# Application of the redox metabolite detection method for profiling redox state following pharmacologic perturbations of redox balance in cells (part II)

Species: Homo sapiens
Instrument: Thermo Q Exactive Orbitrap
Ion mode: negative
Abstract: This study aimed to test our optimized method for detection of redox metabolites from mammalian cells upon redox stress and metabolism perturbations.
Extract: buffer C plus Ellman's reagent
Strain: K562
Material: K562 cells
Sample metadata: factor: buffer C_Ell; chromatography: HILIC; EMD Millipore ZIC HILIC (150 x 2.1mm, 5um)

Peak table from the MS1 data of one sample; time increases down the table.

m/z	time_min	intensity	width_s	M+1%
994.187	9.11	2.4e5	9	-
73.568	9.11	2.1e5	11	-
282.029	9.11	2.1e5	6	-
245.031	9.11	1.9e5	12	-
313.062	9.11	1.8e5	15	-
241.012	9.11	1.7e5	11	-
662.605	9.11	1.7e5	5	-
239.065	9.11	1.4e5	8	-
336.105	9.11	1.2e5	9	-
698.083	9.11	1.2e5	10	17
93.035	9.11	1.2e5	28	-
98.025	9.11	1.1e5	26	-
562.037	9.11	9.3e4	6	-
256.236	9.11	8.7e4	14	-
459.170	9.11	8.3e4	6	-
391.033	9.11	8.3e4	6	-
576.032	9.11	7.7e4	11	-
254.078	9.11	7.4e4	12	-
333.047	9.11	6.7e4	6	-
275.013	9.11	6.2e4	9	-
257.078	9.12	1.1e5	6	-
250.145	9.12	8.7e4	12	-
558.066	9.12	5.8e4	13	-
167.044	9.14	9.9e5	9	-
313.113	9.14	7.0e5	8	18
363.075	9.14	4.6e5	6	15
276.064	9.14	3.9e5	6	-
275.089	9.14	3.3e5	6	20
102.020	9.14	3.1e5	24	-
73.570	9.14	2.9e5	11	-
316.035	9.14	2.9e5	12	-
114.056	9.14	2.7e5	37	-
101.072	9.14	2.3e5	9	-
341.073	9.14	1.9e5	5	-
362.078	9.14	1.8e5	5	-
235.121	9.14	1.7e5	14	-
478.069	9.14	1.5e5	9	11
305.052	9.14	1.2e5	8	-
173.046	9.14	1.1e5	9	-
151.040	9.14	8.8e4	28	-
314.020	9.14	7.1e4	6	-
235.046	9.14	6.8e4	6	-
298.024	9.14	6.6e4	4	-
298.047	9.14	6.1e4	6	-
304.070	9.14	6.1e4	6	-
664.156	9.14	5.8e4	11	-
254.034	9.14	5.8e4	11	-
458.904	9.14	5.7e4	6	-
269.249	9.14	5.5e4	6	-
366.040	9.16	1.1e5	23	-
146.059	9.18	7.3e5	11	-
218.067	9.18	6.5e5	11	-
109.041	9.18	6.1e5	9	-
292.059	9.18	4.2e5	6	-
375.038	9.18	4.2e5	9	-
339.057	9.18	3.1e5	5	6
382.063	9.18	3.0e5	8	-
125.036	9.18	2.4e5	9	-
390.049	9.18	1.1e5	6	-
223.029	9.18	1.1e5	31	-
335.096	9.18	1.0e5	17	-
665.071	9.18	9.4e4	9	-
366.069	9.18	8.4e4	9	-
432.128	9.18	7.8e4	6	-
522.089	9.18	7.5e4	6	-
402.165	9.18	7.5e4	6	-
313.100	9.18	7.1e4	6	-
381.074	9.18	7.1e4	6	-
309.046	9.18	6.5e4	6	-
238.128	9.18	6.1e4	13	-
471.071	9.18	5.9e4	6	-
341.052	9.20	6.1e5	9	18
787.122	9.21	1.0e6	11	-
145.056	9.21	7.2e5	9	-
343.077	9.21	4.8e5	8	26
80.965	9.21	2.6e5	39	-
297.047	9.21	2.4e5	37	-
369.057	9.21	2.2e5	9	-
521.034	9.21	2.0e5	19	-
506.096	9.21	1.6e5	8	-
393.048	9.21	1.5e5	6	-
224.083	9.21	1.4e5	6	-
261.149	9.21	1.4e5	6	-
241.217	9.21	1.4e5	6	-
321.014	9.21	1.0e5	6	-
264.160	9.25	2.0e5	6	-
349.042	9.25	1.9e5	11	-
447.023	9.25	1.8e5	6	-
259.057	9.25	1.7e5	6	-
350.050	9.28	5.5e5	5	-
281.249	9.28	5.4e5	5	-
251.018	9.28	3.3e5	8	-
387.068	9.28	3.1e5	6	-
498.042	9.28	3.1e5	19	-
626.065	9.30	8.0e4	15	-
114.020	9.32	8.9e5	9	-
125.004	9.32	6.6e5	9	-
323.025	9.34	6.5e4	21	21
682.132	9.34	6.3e4	19	-
624.069	9.36	7.2e5	10	8
86.001	9.36	7.2e5	13	-
174.707	9.36	6.8e5	13	-
351.035	9.36	6.1e5	6	-
72.993	9.36	5.7e5	11	-
501.047	9.36	5.1e5	6	-
349.042	9.36	3.2e5	6	-
646.052	9.37	6.5e4	17	-
88.040	9.39	9.5e5	13	-
73.030	9.39	8.5e5	49	-
231.062	9.39	6.5e5	9	2
312.172	9.39	5.4e5	11	-
393.014	9.39	4.2e5	6	-
375.015	9.41	8.8e4	19	-
396.007	9.41	6.2e4	19	-
117.008	9.43	8.4e5	17	-
157.014	9.43	7.2e5	15	-
549.059	9.46	7.2e5	19	21
565.038	9.46	5.8e5	9	-
115.076	9.46	5.1e5	335	-
161.046	9.46	4.5e5	13	-
520.035	9.46	4.4e5	6	-
603.084	9.46	2.9e5	9	9
478.069	9.46	2.7e5	11	-
253.002	9.48	4.3e5	17	-
389.014	9.50	4.4e5	6	3
536.029	9.50	2.6e5	6	-
501.217	9.52	7.9e4	21	36
372.032	9.52	7.0e4	15	-
225.099	9.52	5.8e4	13	-
566.041	9.52	5.7e4	17	-
386.066	9.53	3.8e5	14	-
577.571	9.53	3.3e5	6	-
376.006	9.53	2.6e5	6	-
391.033	9.53	2.3e5	6	-
234.992	9.53	2.3e5	6	-
342.056	9.53	2.3e5	6	-
393.048	9.53	2.2e5	6	-
371.067	9.53	2.1e5	6	-
514.018	9.53	2.0e5	19	-
229.977	9.55	7.9e5	12	2
573.032	9.55	2.2e5	10	14
529.088	9.55	1.5e5	11	19
663.153	9.55	8.2e4	11	20
685.138	9.55	6.7e4	9	-
197.007	9.57	6.2e5	13	-
535.027	9.57	4.1e5	29	-
261.073	9.57	3.2e5	10	-
571.055	9.57	2.2e5	10	10
361.047	9.57	1.9e5	18	-
324.094	9.57	1.6e5	6	-
487.201	9.57	1.6e5	17	-
389.050	9.57	1.5e5	9	-
295.885	9.57	1.3e5	6	-
306.986	9.57	1.2e5	6	-
390.081	9.60	1.0e6	11	18
182.009	9.60	6.3e5	11	-
138.020	9.60	5.1e5	15	-
154.999	9.60	3.8e5	11	-
483.106	9.60	3.7e5	7	21
690.174	9.60	3.6e5	10	26
375.038	9.60	3.3e5	6	-
349.042	9.60	1.7e5	11	-
556.107	9.60	1.7e5	6	-
305.052	9.60	1.3e5	9	-
550.118	9.60	1.2e5	4	-
412.063	9.60	9.3e4	6	-
386.113	9.60	9.0e4	26	-
341.052	9.64	9.2e5	16	-
173.009	9.64	5.0e5	41	-
309.019	9.64	3.5e5	13	4
119.035	9.64	2.8e5	60	-
396.999	9.64	2.6e5	15	-
573.148	9.64	1.7e5	9	55
81.046	9.64	1.6e5	141	-
423.030	9.64	1.2e5	6	-
223.029	9.64	1.2e5	6	-
261.150	9.64	8.9e4	6	-
380.074	9.64	7.8e4	6	-
282.252	9.64	7.3e4	6	-
577.234	9.64	7.0e4	9	-
254.078	9.64	6.9e4	6	-
364.991	9.64	6.8e4	6	-
380.060	9.64	6.5e4	6	-
314.113	9.66	9.6e4	11	-
339.057	9.66	9.0e4	11	-
717.193	9.68	6.4e5	11	-
154.062	9.68	5.5e5	45	-
195.051	9.68	5.3e5	15	-
287.102	9.68	5.2e5	7	20
199.171	9.68	3.6e5	556	-
220.033	9.68	1.6e5	12	-
397.130	9.68	1.5e5	13	-
387.067	9.68	1.3e5	9	-
239.060	9.68	1.1e5	11	-
251.052	9.68	1.1e5	6	-
244.046	9.68	9.5e4	4	-
328.128	9.68	9.4e4	6	-
275.013	9.68	9.2e4	6	-
458.903	9.68	8.8e4	6	-
238.016	9.68	8.1e4	9	-
